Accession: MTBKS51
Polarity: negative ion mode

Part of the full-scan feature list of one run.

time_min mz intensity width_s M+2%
0.05 146.939 2.0e1 9 -
0.07 112.986 3.0e0 6 -
0.08 118.989 1.1e1 4 -
0.10 475.799 3.0e0 4 -
0.11 101.942 6.0e0 6 -
0.13 178.977 1.3e1 19 -
0.14 183.014 1.3e1 10 -
0.14 206.975 2.1e1 10 -
0.14 147.882 3.0e0 3 -
0.16 145.928 7.1e0 4 -
0.16 178.838 4.3e0 4 -
0.16 264.872 2.0e0 4 -
0.17 182.905 3.0e0 2 -
0.18 115.922 5.1e0 4 -
0.18 150.915 5.1e0 4 -
0.19 180.902 7.0e0 4 -
0.19 173.866 1.2e1 4 -
0.21 162.983 1.9e1 5 -
0.21 104.929 3.0e0 4 -
0.22 100.958 2.0e0 4 -
0.23 118.995 1.1e1 15 -
0.24 156.892 4.2e0 5 -
0.25 162.980 1.5e1 8 -
0.26 116.931 1.2e1 5 -
0.27 103.920 1.2e1 6 -
0.27 180.972 4.1e0 5 -
0.28 134.988 1.2e1 4 -
0.28 210.956 8.1e0 5 -
0.30 129.879 3.0e0 5 -
0.31 379.770 5.1e0 5 -
0.32 159.891 9.0e0 3 -
0.33 206.973 1.8e1 4 -
0.34 138.017 3.0e0 6 -
0.34 605.685 2.0e0 6 -
0.36 164.896 5.6e0 6 -
0.36 118.941 2.0e0 3 -
0.37 103.924 1.1e1 4 -
0.37 210.957 7.6e0 6 -
0.38 152.897 7.1e0 5 -
0.38 217.856 6.9e0 3 -
0.39 162.895 7.1e0 4 -
0.40 263.863 6.1e0 5 -
0.41 190.930 1.9e1 4 -
0.41 115.920 6.1e0 5 -
0.41 104.926 4.1e0 4 -
0.41 101.940 6.1e0 4 -
0.42 116.928 1.4e1 6 -
0.42 174.965 3.0e0 4 -
0.43 263.877 1.4e1 5 -
0.44 469.777 6.1e0 7 -
0.46 112.992 3.0e0 4 -
0.47 178.979 1.1e1 8 -
0.47 150.920 5.1e0 5 -
0.50 334.787 6.1e0 3 -
0.50 136.910 4.1e0 6 -
0.51 183.014 2.0e1 3 -
0.51 134.991 1.6e1 6 -
0.51 103.921 1.0e1 8 -
0.52 116.926 1.6e1 5 -
0.52 159.888 5.1e0 5 -
0.53 118.992 8.7e0 10 -
0.55 263.865 8.1e0 3 -
0.55 161.888 5.1e0 3 -
0.55 182.894 5.1e0 3 -
0.55 424.799 3.0e0 5 -
0.57 136.910 4.1e0 6 -
0.57 249.826 2.0e0 4 -
0.58 151.918 3.0e0 4 -
0.59 270.859 5.3e0 3 -
0.60 498.770 5.1e0 7 -
0.60 149.911 2.0e0 4 -
0.61 134.985 8.1e0 3 -
0.62 102.949 2.6e1 9 -
0.63 116.929 1.3e1 9 -
0.64 190.929 1.5e1 4 -
0.64 158.894 6.0e0 2 -
0.65 206.974 2.8e1 13 -
0.65 146.938 1.6e1 6 -
0.65 208.834 3.0e0 5 -
0.71 102.989 2.2e1 3 -
0.71 734.831 2.0e1 5 -
0.72 137.010 3.5e1 3 -
0.72 729.874 3.4e1 3 -
0.72 662.822 3.3e1 3 -
0.72 548.853 2.6e1 3 -
0.72 556.874 2.1e1 3 -
0.72 650.849 1.3e1 4 -
0.72 750.828 1.3e1 3 -
0.73 426.912 3.9e1 3 -
0.73 244.958 3.7e1 3 -
0.73 419.898 2.1e1 4 -
0.73 198.962 1.4e1 4 -
0.88 517.132 2.7e1 4 -
0.88 383.102 2.4e1 3 -
0.89 176.933 2.4e1 4 -
0.90 506.744 2.7e1 4 -
0.92 549.046 3.9e1 3 -
0.93 678.946 3.4e1 7 -
0.94 649.182 3.6e1 4 -
0.94 970.049 3.3e1 3 -
